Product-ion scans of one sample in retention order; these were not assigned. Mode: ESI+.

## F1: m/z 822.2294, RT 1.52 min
214.0366 100
144.0783 81
196.0241 77
171.9857 62
591.0790 52
367.0343 46
593.0762 39
126.0654 37
804.2172 35
806.2144 32

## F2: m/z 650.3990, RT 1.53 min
650.4001 100
241.0528 37
368.1602 36
495.2643 25
210.1318 16
196.0248 10
174.0023 9
255.0704 8
369.1634 7
216.0162 6

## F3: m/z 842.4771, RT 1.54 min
357.1728 100
438.3277 31
405.1417 31
484.2775 24
358.1759 23
808.2346 15
311.2225 15
272.1155 12
439.3308 9
406.1446 8

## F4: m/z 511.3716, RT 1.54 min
113.0322 100
272.2091 83
399.3146 77
254.1973 38
381.3029 24
400.3184 22
100.0830 17
511.3706 17
334.2282 16
273.2130 15

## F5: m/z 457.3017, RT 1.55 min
168.0806 100
321.2067 53
185.1089 53
136.0512 51
153.0793 12
169.0841 12
322.2104 12
186.1118 7
137.0545 5
354.2108 5

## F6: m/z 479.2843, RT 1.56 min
479.2844 100
343.1903 21
477.2681 9
344.1937 4
341.1753 2
166.0623 2
238.0902 2
236.1850 1
146.0944 1
477.3629 1

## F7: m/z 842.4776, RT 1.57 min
357.1727 100
405.1412 34
438.3280 34
484.2777 25
358.1758 23
808.2336 15
311.2227 14
272.1153 12
439.3313 10
406.1440 9

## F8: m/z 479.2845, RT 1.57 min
479.2838 100
343.1900 21
477.2686 8
344.1929 4
341.1738 2
238.0893 1
166.0629 1
342.1791 1
146.0951 1

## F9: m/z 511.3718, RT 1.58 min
113.0323 100
399.3152 78
272.2089 76
254.1974 36
381.3044 22
100.0829 20
400.3184 20
366.2558 18
511.3715 18
273.2130 15

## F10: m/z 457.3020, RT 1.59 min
168.0809 100
136.0511 52
185.1090 49
321.2070 43
153.0797 12
169.0844 11
322.2098 9
186.1122 6
137.0547 5
109.0732 3

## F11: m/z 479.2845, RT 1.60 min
479.2846 100
343.1906 22
477.2694 6
344.1936 5
341.1737 2
238.0887 1
342.1788 1
146.0943 1

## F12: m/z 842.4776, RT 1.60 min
357.1728 100
405.1417 34
438.3275 34
484.2769 25
358.1763 24
311.2225 13
272.1158 12
808.2347 11
439.3307 9
532.2457 8

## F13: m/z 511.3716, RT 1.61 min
113.0323 100
399.3152 82
272.2095 76
254.1974 43
400.3182 23
381.3033 22
511.3705 19
100.0827 18
366.2558 18
334.2271 16

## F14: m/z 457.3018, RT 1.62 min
168.0809 100
136.0511 53
185.1091 50
321.2071 41
153.0796 13
169.0842 11
322.2105 10
186.1124 6
137.0549 5
109.0734 3

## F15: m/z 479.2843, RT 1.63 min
479.2843 100
343.1908 22
477.2683 6
344.1940 4
146.0942 2
341.1761 2
100.0830 1
327.1583 1
236.1848 1
342.1780 1

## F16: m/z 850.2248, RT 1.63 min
200.0196 100
182.0075 86
126.0656 78
577.0614 76
353.0174 70
171.9858 69
790.2028 65
792.1969 61
754.2263 59
579.0596 58

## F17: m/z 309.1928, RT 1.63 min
268.2133 100
235.1151 45
250.2026 44
269.2180 19
95.0552 13
81.0380 12
109.0728 11
107.0576 9
251.2028 8
168.1177 8

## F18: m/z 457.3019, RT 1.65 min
168.0809 100
185.1090 52
136.0512 52
321.2073 47
153.0796 12
169.0843 11
322.2103 11
186.1126 6
137.0548 5
289.1789 3

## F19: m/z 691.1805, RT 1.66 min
198.0400 100
215.0681 99
211.0366 81
239.0333 42
453.1248 28
200.0197 26
691.1796 20
193.0245 15
435.1107 14
199.0424 12

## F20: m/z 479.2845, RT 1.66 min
479.2840 100
343.1906 21
477.2680 6
344.1937 4
146.0944 4
100.0828 3
341.1747 2
236.1854 1
175.1273 1
147.0940 1

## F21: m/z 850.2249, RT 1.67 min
200.0197 100
182.0075 85
577.0622 77
126.0655 74
353.0175 69
171.9856 67
790.2031 62
792.1985 60
754.2260 56
579.0603 56

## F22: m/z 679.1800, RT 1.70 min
201.0513 100
184.0230 71
621.1364 71
585.1594 63
401.0880 55
623.1337 51
121.0749 49
383.0773 42
357.0957 42
157.0558 33

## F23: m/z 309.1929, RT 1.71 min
268.2143 100
235.1148 50
250.2015 49
269.2182 19
95.0561 13
93.0396 12
307.1476 12
168.1165 11
109.0727 10
119.0591 7

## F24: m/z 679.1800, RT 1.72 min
201.0513 100
184.0232 77
621.1365 63
585.1592 60
121.0747 59
401.0886 56
623.1341 47
357.0956 47
383.0774 45
157.0557 36

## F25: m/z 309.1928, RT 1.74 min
268.2139 100
235.1151 45
250.2026 43
95.0556 16
269.2174 14
81.0377 10
168.1181 10
233.1725 9
251.2050 8
149.0714 8

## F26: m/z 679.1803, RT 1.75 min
201.0511 100
184.0232 77
621.1364 59
121.0747 56
585.1591 56
401.0884 52
357.0953 46
623.1343 44
383.0770 41
157.0557 35

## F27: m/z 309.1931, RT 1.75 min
268.2135 100
235.1151 71
250.2022 53
269.2167 25
95.0552 16
168.1170 14
93.0398 12
251.2063 11
121.0735 10
109.0734 9

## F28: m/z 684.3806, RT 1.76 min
290.1269 100
164.0856 91
201.0509 33
99.0146 32
184.0230 27
623.1343 25
530.3204 23
403.2169 22
121.0748 21
291.1299 19

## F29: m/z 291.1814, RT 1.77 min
164.0856 100
99.0148 51
291.1837 26
165.0876 15
91.0232 14
149.0617 12
95.0564 11
93.0397 10
119.0580 9
135.0565 6

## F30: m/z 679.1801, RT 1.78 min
201.0513 100
184.0232 75
621.1367 69
585.1596 58
121.0750 57
401.0885 54
623.1343 49
357.0955 43
383.0773 42
157.0558 35

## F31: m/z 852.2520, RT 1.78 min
852.2602 100
792.2384 59
794.2376 29
793.2408 25
756.2618 19
214.0361 12
196.0241 11
171.9856 11
790.2065 9
850.2302 9

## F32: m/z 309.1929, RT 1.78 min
268.2130 100
250.2030 46
235.1149 38
207.0815 37
269.2194 20
168.1178 15
307.1498 15
95.0557 15
121.0753 13
251.2037 10

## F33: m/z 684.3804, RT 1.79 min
290.1269 100
164.0856 92
201.0512 36
99.0147 33
184.0233 30
623.1334 27
530.3204 25
403.2162 22
121.0750 22
587.1566 18

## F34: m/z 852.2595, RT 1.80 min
852.2608 100
792.2388 63
794.2377 30
793.2422 27
756.2618 23
795.2406 10
757.2656 9
390.1271 8
196.0246 5
816.2840 5

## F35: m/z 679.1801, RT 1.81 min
201.0513 100
621.1365 71
184.0231 69
585.1594 65
401.0883 57
623.1339 53
121.0747 51
383.0770 45
357.0954 44
157.0560 35

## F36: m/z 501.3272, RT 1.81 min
374.2226 100
501.3265 46
375.2260 24
276.1807 10
376.2335 5
403.2873 2

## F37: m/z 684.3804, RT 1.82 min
164.0856 100
290.1270 99
201.0511 42
99.0146 35
184.0233 33
623.1346 31
530.3206 27
121.0747 25
403.2168 24
401.0890 21

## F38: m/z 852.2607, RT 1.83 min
852.2611 100
792.2392 63
794.2380 30
793.2425 26
756.2628 24
795.2402 10
757.2657 10
390.1271 8
816.2838 5
758.2644 5

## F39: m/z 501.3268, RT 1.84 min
374.2225 100
501.3265 47
375.2259 24
276.1813 8
376.2342 6

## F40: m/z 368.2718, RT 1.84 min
146.0942 100
100.0826 71
368.2713 25
95.0560 18
121.0746 18
109.0728 17
107.0577 15
187.1286 12
223.1533 11
147.0965 11

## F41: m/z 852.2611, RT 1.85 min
852.2612 100
792.2400 63
794.2384 30
793.2428 26
756.2631 25
795.2408 10
757.2663 10
390.1285 8
816.2834 5
758.2660 4

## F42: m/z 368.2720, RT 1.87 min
146.0941 100
100.0829 77
368.2721 25
147.0955 16
107.0572 15
121.0752 15
95.0552 14
187.1286 12
135.0922 12
109.0735 10

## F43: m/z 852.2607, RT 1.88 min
852.2604 100
792.2386 64
794.2382 32
793.2425 27
756.2628 25
795.2403 10
757.2662 10
390.1276 8
816.2827 5
850.2430 4

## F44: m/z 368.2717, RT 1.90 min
146.0944 100
100.0828 59
368.2730 23
107.0580 15
121.0752 14
135.0916 12
109.0730 11
223.1528 10
187.1290 10
95.0566 10

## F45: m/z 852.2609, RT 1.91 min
852.2604 100
792.2386 65
794.2378 30
793.2424 27
756.2623 24
795.2406 10
757.2650 10
390.1274 8
816.2842 5
758.2656 4

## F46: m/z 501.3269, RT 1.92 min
374.2228 100
501.3263 43
375.2257 23
276.1809 9
376.2342 5
114.1011 2
146.0944 2
403.2858 2

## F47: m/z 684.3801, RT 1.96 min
164.0854 100
290.1268 79
99.0146 19
417.2323 15
291.1299 15
165.0886 12
262.1298 10
418.2366 4
248.1143 4
276.1102 4

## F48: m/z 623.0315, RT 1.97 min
623.0313 100
540.0040 87
477.9859 35
558.0152 30
475.9901 21
393.9647 19
455.9838 17
413.9716 13
415.9672 12
541.0059 10

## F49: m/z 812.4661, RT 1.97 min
199.1258 100
383.2834 67
430.1744 58
156.0797 47
557.2772 41
256.1769 35
128.0809 21
359.1342 21
384.2868 18
812.4639 18

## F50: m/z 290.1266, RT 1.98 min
164.0856 100
99.0147 53
149.0594 11
165.0899 7
100.0175 4
95.0548 3
117.0452 3
135.0554 3
107.0557 3
109.0735 3

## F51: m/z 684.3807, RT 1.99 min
164.0856 100
290.1270 73
99.0147 20
291.1303 14
417.2325 13
165.0888 11
262.1303 10
418.2365 4
248.1147 2
276.1100 2

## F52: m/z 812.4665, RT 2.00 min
199.1258 100
383.2838 96
430.1744 75
156.0796 59
557.2778 53
256.1774 48
812.4649 25
384.2864 22
128.0813 22
213.1428 22

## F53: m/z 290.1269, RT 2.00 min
164.0856 100
99.0145 58
165.0893 10
149.0600 6
95.0563 3
100.0193 3
133.0649 3
135.0571 2
132.0574 2

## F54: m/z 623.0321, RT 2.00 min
623.0320 100
540.0045 91
477.9864 32
558.0153 28
393.9647 19
475.9896 17
455.9824 17
415.9670 12
413.9705 12
331.9441 10

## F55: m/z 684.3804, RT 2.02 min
164.0856 100
290.1269 81
99.0147 19
291.1304 15
417.2327 14
165.0890 11
262.1302 10
418.2361 4

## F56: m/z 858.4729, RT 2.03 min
156.0795 100
383.2834 93
256.1767 42
357.1725 40
213.1425 37
128.0812 31
476.1805 26
858.4709 24
243.1555 24
116.0436 23

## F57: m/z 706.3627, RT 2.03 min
706.3621 100
312.1104 4
417.2239 4
524.3080 2
282.0772 2
310.0724 2
418.2268 2
542.2418 1
437.1793 1
608.3212 1

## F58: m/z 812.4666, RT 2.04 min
383.2834 100
199.1259 77
430.1745 73
156.0796 60
557.2779 51
256.1769 50
116.0435 27
345.1185 27
128.0815 25
384.2870 24

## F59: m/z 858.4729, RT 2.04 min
156.0796 100
383.2834 97
256.1767 45
213.1425 40
128.0815 33
476.1816 28
858.4711 28
116.0435 27
384.2865 24
243.1556 23

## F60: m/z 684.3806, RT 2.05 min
164.0856 100
290.1270 78
99.0148 19
291.1303 15
417.2325 13
165.0890 11
262.1308 10
418.2353 4
263.1343 2

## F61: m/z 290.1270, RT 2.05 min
164.0855 100
99.0149 62
165.0890 14
149.0616 7
121.0380 5
132.0555 3
217.1406 2
135.0560 2
123.0539 2
233.0794 2

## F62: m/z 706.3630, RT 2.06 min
706.3622 100
417.2233 4
312.1104 4
282.0759 3
524.3078 3
310.0734 2
437.1761 1
542.2394 1
418.2269 1
525.3099 1

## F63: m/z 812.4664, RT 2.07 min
199.1260 100
383.2837 80
430.1744 68
156.0796 54
557.2775 48
256.1768 42
128.0815 23
116.0436 23
812.4656 22
345.1186 20

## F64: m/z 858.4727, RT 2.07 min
156.0797 100
383.2837 98
256.1771 48
213.1427 39
128.0815 34
858.4712 29
476.1819 28
116.0437 26
384.2868 24
243.1556 23

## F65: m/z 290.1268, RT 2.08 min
164.0858 100
99.0147 59
165.0883 10
149.0612 9
121.0370 5
135.0550 4
217.1428 4
100.0185 4
132.0558 3
133.0768 2

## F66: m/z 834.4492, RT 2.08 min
834.4487 100
694.3264 16
695.3304 6
579.2611 4
232.1179 4
696.3300 2
513.3030 2
134.0713 2
470.1714 2
204.1215 1

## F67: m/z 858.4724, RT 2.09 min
156.0796 100
383.2834 96
256.1768 48
213.1425 36
128.0814 35
116.0435 29
476.1809 27
858.4719 25
384.2865 24
243.1557 24

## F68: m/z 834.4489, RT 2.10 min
834.4487 100
694.3272 16
695.3292 7
579.2609 4
232.1169 3
696.3289 2
134.0712 2
470.1686 2
513.3002 1
597.2703 1

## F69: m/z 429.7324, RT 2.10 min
100.0828 100
116.0435 44
121.0385 28
256.1767 19
383.2824 18
123.0910 16
243.1545 14
201.1054 14
150.0687 14
254.1439 11

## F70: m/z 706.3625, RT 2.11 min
706.3624 100
417.2257 5
312.1102 4
282.0775 3
524.3094 3
310.0726 2
542.2415 1
437.1804 1
198.0399 1
225.0516 1

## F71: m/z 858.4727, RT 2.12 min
156.0795 100
383.2834 97
256.1768 48
213.1426 37
128.0816 35
116.0434 29
858.4719 26
476.1817 25
384.2872 23
243.1555 23

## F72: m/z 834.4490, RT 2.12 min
834.4485 100
694.3268 17
695.3303 7
579.2595 4
696.3288 2
232.1176 2
214.0365 2
196.0244 2
513.3025 2
580.2650 1

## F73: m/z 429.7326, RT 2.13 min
100.0829 100
116.0436 41
383.2837 26
121.0380 26
256.1775 22
243.1559 20
123.0912 18
101.0861 12
254.1438 11
228.0863 11

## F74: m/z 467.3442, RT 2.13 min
228.1801 100
113.0323 77
376.2384 54
249.1318 45
355.2870 41
210.1683 26
100.0829 22
377.2420 21
309.2797 19
229.1834 15

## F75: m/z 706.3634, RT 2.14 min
706.3635 100
417.2242 6
524.3051 3
282.0763 3
312.1094 3
310.0716 2
437.1782 2
215.0673 1
542.2466 1
390.2541 1

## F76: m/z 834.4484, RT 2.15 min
834.4483 100
694.3266 16
695.3303 6
214.0365 6
158.0956 6
196.0241 5
591.0772 4
579.2617 4
367.0334 4
818.2344 3

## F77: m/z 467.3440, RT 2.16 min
228.1797 100
113.0320 79
376.2389 42
355.2873 39
249.1313 36
100.0828 22
309.2804 20
210.1680 18
229.1822 17
327.2896 14

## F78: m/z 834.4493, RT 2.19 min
834.4487 100
214.0362 50
196.0242 42
158.0955 37
591.0786 31
171.9861 27
367.0336 25
818.2319 22
140.0831 20
694.3267 18

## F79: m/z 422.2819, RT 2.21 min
295.1765 100
263.1486 85
422.2825 60
390.2542 31
296.1805 16
264.1519 16
391.2585 10
168.0784 6
100.0831 4
214.0353 4

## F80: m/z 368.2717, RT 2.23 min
146.0942 100
100.0829 94
163.1266 32
107.0573 29
135.0926 17
111.0529 17
191.1243 16
121.0747 16
173.1111 16
97.0355 15

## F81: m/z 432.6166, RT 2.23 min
214.0362 100
196.0242 65
107.0573 39
367.0346 37
171.9853 34
126.0660 21
385.0456 19
144.0787 13
215.0397 11
143.0386 11

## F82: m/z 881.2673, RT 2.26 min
790.2240 100
850.2465 65
826.2011 33
791.2273 21
864.2409 14
851.2491 13
866.2386 12
196.0241 10
804.2187 10
591.0781 9

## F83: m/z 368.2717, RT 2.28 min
146.0942 100
100.0830 95
163.1267 29
107.0571 26
111.0523 17
95.0554 17
121.0744 15
173.1121 14
191.1243 14
135.0928 13

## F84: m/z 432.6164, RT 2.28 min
214.0360 100
196.0243 73
107.0572 45
367.0339 44
171.9858 42
385.0451 25
126.0656 22
144.0782 14
143.0386 13
215.0399 11

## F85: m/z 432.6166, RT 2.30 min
214.0364 100
196.0242 64
107.0571 40
171.9856 39
367.0343 39
126.0655 23
385.0446 17
143.0384 13
144.0785 12
215.0394 12

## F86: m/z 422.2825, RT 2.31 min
295.1767 100
263.1483 94
422.2811 62
390.2550 40
296.1801 21
264.1516 13
391.2585 10
271.1001 8
168.0784 7
299.0963 6

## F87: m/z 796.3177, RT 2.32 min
214.0365 100
196.0239 77
736.2946 64
126.0655 53
367.0341 52
523.1549 51
171.9858 51
580.1765 49
451.0948 39
737.2972 31

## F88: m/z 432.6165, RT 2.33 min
214.0361 100
196.0243 67
107.0573 45
171.9855 41
367.0338 36
126.0654 22
385.0459 17
144.0782 13
215.0394 11
143.0387 10

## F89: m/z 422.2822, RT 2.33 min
295.1768 100
263.1484 83
422.2816 66
390.2537 35
296.1798 16
264.1519 13
271.0985 10
293.1617 9
391.2568 8
168.0778 7

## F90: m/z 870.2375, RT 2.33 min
214.0363 100
196.0242 94
126.0657 73
171.9856 64
807.2192 50
808.2146 46
595.0729 40
367.0345 39
867.2414 38
868.2371 38

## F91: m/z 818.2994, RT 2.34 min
818.2982 100
758.2778 89
759.2806 38
760.2805 17
199.1260 15
392.1435 12
422.2823 6
714.2867 5
200.1292 5
156.0796 5

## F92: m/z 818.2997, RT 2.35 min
818.2994 100
758.2778 91
759.2823 36
760.2796 17
392.1440 16
199.1263 8
200.1288 4
714.2892 4
393.1462 4
761.2824 4

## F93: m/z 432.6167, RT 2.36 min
214.0368 100
196.0243 69
107.0572 57
171.9851 44
367.0343 37
126.0651 23
200.0195 21
144.0783 17
385.0448 17
143.0381 14

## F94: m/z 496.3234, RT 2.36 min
113.0322 100
100.0827 15
308.2474 12
350.2596 11
146.0935 11
254.1974 10
381.3048 10
114.0360 6
366.2561 6
382.3071 5

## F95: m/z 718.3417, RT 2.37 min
282.0771 100
310.0733 76
437.1787 66
564.2819 37
284.0747 31
312.0709 23
439.1767 22
438.1811 17
283.0802 16
565.2846 13

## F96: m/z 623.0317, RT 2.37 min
623.0312 100
540.0040 88
477.9856 34
558.0148 26
475.9892 17
393.9642 17
455.9829 16
413.9702 12
415.9658 12
541.0070 11

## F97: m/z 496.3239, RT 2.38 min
113.0323 100
308.2473 19
100.0828 15
350.2602 14
146.0946 10
114.0362 8
381.3053 6
254.1972 6
366.2555 5
384.2689 4

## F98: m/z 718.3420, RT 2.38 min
282.0771 100
310.0735 74
437.1787 64
564.2817 35
284.0748 31
312.0714 23
439.1768 22
438.1823 17
283.0804 16
566.2803 13

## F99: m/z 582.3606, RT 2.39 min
582.3598 100
423.2296 56
391.2025 55
518.3060 29
455.2561 22
550.3331 17
392.2057 15
424.2339 13
519.3093 10
551.3361 6

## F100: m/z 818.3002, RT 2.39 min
818.2986 100
758.2784 84
759.2800 38
760.2791 16
392.1436 13
390.2536 6
714.2887 6
199.1250 5
761.2802 4
389.1072 4

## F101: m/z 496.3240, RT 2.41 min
113.0323 100
308.2479 33
350.2602 25
100.0829 16
146.0940 10
114.0359 7
309.2513 7
280.2510 6
351.2636 5
366.2563 5

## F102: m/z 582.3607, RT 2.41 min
582.3600 100
391.2025 60
423.2301 57
518.3068 31
455.2572 21
550.3330 18
424.2336 14
392.2060 13
519.3095 10
456.2611 7

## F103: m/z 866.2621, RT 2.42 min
806.2532 100
808.2521 47
807.2573 42
770.2766 33
196.0238 29
214.0365 26
864.2499 21
171.9854 20
126.0654 19
804.2265 19

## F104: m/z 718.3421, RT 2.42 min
282.0770 100
310.0733 71
437.1786 60
564.2821 34
284.0745 29
312.0712 21
439.1767 20
438.1819 15
283.0800 14
565.2855 13

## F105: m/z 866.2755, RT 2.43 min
866.2766 100
806.2549 46
808.2537 23
807.2576 20
770.2786 18
809.2554 8
771.2816 7
390.1287 6
830.3007 6
214.0364 6

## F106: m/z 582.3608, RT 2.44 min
582.3605 100
391.2028 59
423.2301 58
518.3068 31
455.2572 23
550.3339 18
392.2061 15
424.2339 15
519.3095 11
551.3357 7

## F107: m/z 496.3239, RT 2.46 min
308.2479 100
113.0322 83
350.2603 77
100.0828 23
309.2510 21
351.2636 17
280.2518 15
477.3653 15
146.0941 14
290.2355 10

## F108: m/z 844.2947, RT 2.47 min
214.0365 100
196.0243 95
140.0831 71
784.2726 64
557.1165 61
367.0339 59
171.9857 55
594.1938 41
844.2949 40
200.1101 34

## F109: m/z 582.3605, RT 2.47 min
582.3605 100
391.2030 60
423.2302 58
518.3061 31
455.2569 23
550.3336 18
424.2337 14
392.2065 14
519.3102 9
456.2616 6

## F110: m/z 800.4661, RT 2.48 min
156.0797 100
357.2665 67
444.1911 66
571.2944 46
213.1427 43
359.1344 39
128.0816 28
442.3228 26
230.1591 24
800.4656 23

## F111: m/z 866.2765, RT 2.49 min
866.2770 100
806.2549 48
808.2539 23
807.2574 21
770.2785 19
809.2565 8
771.2804 8
390.1291 7
830.3008 5
864.2595 4

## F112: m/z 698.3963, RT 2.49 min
164.0855 100
290.1269 98
417.2326 21
99.0147 19
291.1304 19
262.1305 12
165.0890 12
418.2361 6
224.1483 4
544.3362 2

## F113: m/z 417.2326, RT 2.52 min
164.0854 100
99.0148 21
165.0890 12
290.1270 11
121.0387 3
262.1300 2

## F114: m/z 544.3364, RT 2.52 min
164.0856 100
290.1270 51
99.0147 22
224.1483 15
165.0889 12
291.1303 10
262.1306 7
156.0794 7
417.2321 5
128.0819 4

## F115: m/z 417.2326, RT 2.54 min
164.0855 100
99.0147 21
165.0888 12
290.1266 11
121.0385 4
262.1303 3
291.1322 2

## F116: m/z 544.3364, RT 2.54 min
164.0855 100
290.1270 49
99.0147 24
224.1483 15
165.0888 12
291.1303 9
262.1305 7
156.0795 7
417.2333 5
128.0816 4

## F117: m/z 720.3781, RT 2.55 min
720.3787 100
282.0772 12
310.0737 9
437.1789 8
431.2405 5
564.2816 5
312.1104 4
284.0746 3
312.0718 3
439.1768 3

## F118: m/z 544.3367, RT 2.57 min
164.0856 100
290.1270 50
99.0147 24
224.1483 15
165.0889 12
291.1307 9
262.1307 8
156.0797 7
417.2328 5
128.0814 4

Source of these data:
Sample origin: Moorena bouillonii
MS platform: impact HD
Study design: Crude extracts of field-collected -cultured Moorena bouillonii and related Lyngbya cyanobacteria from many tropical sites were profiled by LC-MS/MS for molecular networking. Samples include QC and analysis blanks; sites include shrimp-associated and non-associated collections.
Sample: extract: dichloromethane-methanol (2:1); setting: Guam; shrimp association: shrimp; latitude and longitude as deposited: 13.65 N, 144.85 E; material: cyanobacterial biomass
Study: Moorena bouillonii extracts
MassIVE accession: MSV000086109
